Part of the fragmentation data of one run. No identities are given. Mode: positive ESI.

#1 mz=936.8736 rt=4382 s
strong (>30%): 95.0844 97.1000 109.0998 550.4837 551.4888 578.5149 579.5175 606.5453 607.5502 634.5755 635.5833 636.5934 637.5953 662.6083 663.6089
medium (5-30%): 96.0875 111.1156 123.1154 135.1155 184.0710 265.2490 691.6464

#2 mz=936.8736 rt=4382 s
strong (>30%): 550.5845 551.5266 578.5464 579.5151 606.5684 607.5849 634.6287 635.6072 636.5997 637.6302 662.6246 663.5894 919.9537
medium (5-30%): 549.5706 577.5804 581.6343 608.6774 661.6923 664.6638 665.7581 690.7727 691.7551

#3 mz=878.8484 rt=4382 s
strong (>30%): 184.0709 577.5114 579.5243 605.5416
medium (5-30%): 95.0845 97.1001 109.0998 111.1158 123.1155 135.1150 137.1306 239.2327 247.2411 265.2492 551.4948 578.5160 604.5296
weak (<5%): 121.0996 149.1301 267.2673 546.6748 633.5689

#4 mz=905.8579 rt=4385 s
strong (>30%): 578.5329 604.5309 605.6229 606.5783 888.9062
medium (5-30%): 577.5352 580.6035 603.6787 631.7095 632.7394 887.7240
weak (<5%): 340.3442 549.5432 550.8605 570.6223 607.3718 634.7191 639.5823 660.3573 667.5243 862.4552 889.8549

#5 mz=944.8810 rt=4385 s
strong (>30%): 661.8595 662.7517 687.6050 688.7332 689.7047 927.9492
medium (5-30%): 575.7423 577.5372 585.7612 593.5219 614.6758 631.5123 633.2744 660.7742 663.8916 691.5424 715.9690 744.2532 915.1293 926.0002 927.1056 943.1105

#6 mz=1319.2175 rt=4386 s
strong (>30%): 1302.3394
medium (5-30%): 618.4503 714.9370 717.7937 909.9226 930.1047 954.3704 1066.3901 1079.8195 1172.9019 1173.5371 1186.2368 1202.3851 1205.0232 1232.1880 1257.4011 1258.2946 1260.3190 1261.5109 1268.5811 1301.4377 1303.6504

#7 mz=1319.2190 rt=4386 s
strong (>30%): 1301.2886
medium (5-30%): 355.3462 390.0845 524.4388 715.5327 877.6195 1014.8673 1052.8522 1106.9095 1203.2643 1207.1572 1233.3606 1256.3407 1257.4019 1259.3521 1260.7506 1261.3561 1262.2760 1272.3932 1274.2299 1284.4867 1286.8374

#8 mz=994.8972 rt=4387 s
strong (>30%): 649.6515 977.9531
medium (5-30%): 625.8646 626.6577 645.6371 647.6514 648.6313 709.6824 710.7939 711.7411 712.6769 713.6879 737.8126 977.2487
weak (<5%): 610.5438 613.5729 627.6064 639.6530 695.5916 736.7855 976.1405 978.8048

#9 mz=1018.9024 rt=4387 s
strong (>30%): 95.0846 97.1001 100.1106 106.8810 111.1162 131.9301 190.1055 261.2390 386.9465 497.2161 510.0417 624.5003 731.5968 735.6190 736.6268 768.0918 918.9932

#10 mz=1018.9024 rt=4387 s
strong (>30%): 623.5964 651.6350 707.7263 735.6378 737.8201
medium (5-30%): 624.5514 625.5278 630.1318 653.6427 681.7312 683.5823 689.6392 709.7721 711.8064 713.6490 715.8037 733.7014 736.6588 738.9908 992.1285 999.9559 1001.0872

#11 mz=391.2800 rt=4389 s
strong (>30%): 221.7721 294.2664 373.2988
medium (5-30%): 169.8182 177.0973 194.2334 195.1898 209.7589 283.1171 325.2255 330.4018 341.2425 345.3631
weak (<5%): 362.2263

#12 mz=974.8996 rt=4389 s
strong (>30%): 95.0845 97.1001 109.1000 578.5156 591.5259 592.5295 675.6193 676.6236 688.6230 702.6392
medium (5-30%): 111.1156 121.0998 123.1154 135.1151 265.2491 311.2332 563.4961 564.4998 577.5103 662.6072 674.6066 701.6345

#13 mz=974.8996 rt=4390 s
strong (>30%): 592.6306 647.6864 648.5480 664.6924 958.3118
medium (5-30%): 367.3774 394.3933 578.6245 591.6926 609.6006 620.9884 627.9431 635.0267 636.7447 642.5548 661.7041 674.5765 676.9611 692.8134 718.7786 953.2211 959.0494

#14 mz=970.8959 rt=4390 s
strong (>30%): 601.4841 602.4874 952.1630 953.2697 953.9855
medium (5-30%): 593.0031 603.6169 611.6880 619.5447 620.7050 621.6462 631.7031 639.7241 657.7153 658.6176 685.7303 686.5605 687.6814 688.6350 713.7118 714.6560 934.1222

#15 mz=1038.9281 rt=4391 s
strong (>30%): 1021.9231
medium (5-30%): 627.5567 629.4983 655.5607 689.6745 711.6735 713.7668 715.7993 737.6448 739.6779 741.7062 1004.0837
weak (<5%): 599.7055 657.6779 661.6663 683.6825 685.7253 687.6453 690.8218 691.8499 765.8905 1022.6294

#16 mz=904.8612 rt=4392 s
strong (>30%): 577.5673 603.6396 605.5798
medium (5-30%): 575.7807 604.7188 631.5310 632.3649 845.7731 887.8417
weak (<5%): 283.3402 354.2396 587.6124 601.7917 606.4061 629.6741 633.5189 646.7930 662.8548 768.8762 833.7170 862.9907 872.7897

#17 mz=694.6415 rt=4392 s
strong (>30%): 163.1434 184.0717 269.8396 447.4110
medium (5-30%): 110.9024 371.9643 459.0839 499.4389 529.2172

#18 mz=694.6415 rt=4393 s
strong (>30%): 369.3395 677.3903
medium (5-30%): 290.9571 341.1168 364.3893 391.4536 421.0868 453.3582 469.3946 485.3170 551.6371 576.7352 637.3013 648.5691 653.9044 659.6030 669.6714 678.1604
weak (<5%): 554.4629 579.5435 633.5360 640.7759

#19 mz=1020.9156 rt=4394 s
strong (>30%): 369.3851 611.5135 621.6473 625.4677 651.7012 652.6627 653.7960 655.7203 663.7155 690.3374 703.8387 713.7285 731.8868 735.6462 737.8855 738.5948 739.5957 960.7529 961.7728 1002.5111 1003.2985 1003.9696

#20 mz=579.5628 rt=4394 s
strong (>30%): 95.0845 97.1001 109.0999
medium (5-30%): 93.0689 96.0877 98.1033 107.0845 110.1033 111.1158 121.0997 122.1027 123.1153 135.1152 136.1175 137.1303 151.1457 239.2350 327.0751
weak (<5%): 124.1188 134.0668 296.2935 457.5418

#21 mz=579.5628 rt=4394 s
strong (>30%): 150.0397 151.1211 240.2840 266.2434 267.2002 309.3333 505.5782 561.8047
medium (5-30%): 121.1414 156.1348 164.1121 241.2505 247.2867 253.3162 290.2671 323.2108 339.3016 342.2778 439.3719 544.3491 549.3876 562.8878

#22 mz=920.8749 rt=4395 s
strong (>30%): 621.7190 903.9277
medium (5-30%): 563.6992 564.7679 565.6212 583.6622 591.7025 592.7262 593.6530 607.6735 617.6499 619.6729 620.7024 639.5806 646.7460 647.7085 649.6639 661.7488 665.7924 737.7795 861.7378 902.9614

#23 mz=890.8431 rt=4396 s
strong (>30%): 577.5602 589.4095 591.5304 605.6037 617.6290 872.9780 873.9656
medium (5-30%): 251.0446 504.3983 529.4242 551.6971 563.7016 565.7325 603.5656 610.5647 620.6190 632.7961 634.6687 639.4631 832.3230 842.9292 881.3931

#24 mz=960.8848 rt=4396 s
strong (>30%): 95.0844 109.0999 575.4957 661.6046 663.6198 687.6188 689.6336
medium (5-30%): 97.1000 111.1155 121.0998 123.1154 135.1149 137.1308 263.2328 265.2492 425.3932 547.4637 549.4769 577.5090 603.5259 659.5881 715.6519

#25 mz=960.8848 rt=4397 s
strong (>30%): 575.5590 577.4939 661.6630 663.6693 687.6721 689.7845 943.8265
medium (5-30%): 547.5502 549.6033 603.5814 605.6423 631.6061 633.5779 635.5597 659.6580 715.7878
weak (<5%): 579.5734 660.7374 662.8240 664.2729 717.7749 925.9197

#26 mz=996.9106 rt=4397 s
strong (>30%): 979.2327 979.9541
medium (5-30%): 613.6355 627.6677 647.9261 648.8746 649.7486 669.6593 674.6921 675.7062 711.5989 712.7715 713.7129 936.7952 938.9036 940.9325 978.0929
weak (<5%): 612.6971 714.6744 739.5612 740.7633 893.9067

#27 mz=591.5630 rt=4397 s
strong (>30%): 95.0844 97.1001 109.0999 111.1156
medium (5-30%): 93.0689 98.1032 107.0844 121.0998 123.1152 125.1307 133.0841 135.1151 137.1305 149.1306 151.1459 163.1463 165.1625 247.2394 265.2504 293.2775 323.2902 430.9472

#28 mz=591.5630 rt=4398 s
strong (>30%): 253.2767 265.2865 289.3496 309.3336 335.2883
medium (5-30%): 113.1393 155.0714 163.1006 179.1623 183.2346 261.3125 279.3233 281.3013 323.3636 324.3848 363.4388 365.2723 517.6247 559.6202 572.7098 573.5697 574.4370

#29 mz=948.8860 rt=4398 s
strong (>30%): 95.0844 97.1001 109.0999 123.1154
medium (5-30%): 93.0685 107.0844 111.1158 121.0996 135.1151 137.1308 149.1301 151.1460 239.2328 247.2389 265.2496 563.4950 577.5105 591.5231 649.6032 661.6144 663.6177 675.6192

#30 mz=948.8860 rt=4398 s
strong (>30%): 563.5219 577.5566 649.6633 663.6190 675.6386 948.8763
medium (5-30%): 535.5494 549.5293 565.6667 591.5558 605.6115 619.5839 633.6906 635.6578 647.6234 661.6219 677.7404 689.7303 703.6698 931.9529
weak (<5%): 551.4583 667.6506

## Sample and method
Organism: Homo sapiens
Mass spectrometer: LTQ Orbitrap Velos
Run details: extract: MPLEx chloroform/methanol, organic phase (lipids); material: cultured lung cells, lipid extract; time: 36 h; strain: Calu-3; method: lipidomics LC-MS/MS, positive mode, C18 column, LTQ Orbitrap Velos; treatment: pandemic H1N1 influenza virus (Cal04)
Title: Human Calu-3 cell lipidome response to H1N1
Tags: omics, lipidomics, H7N9
MassIVE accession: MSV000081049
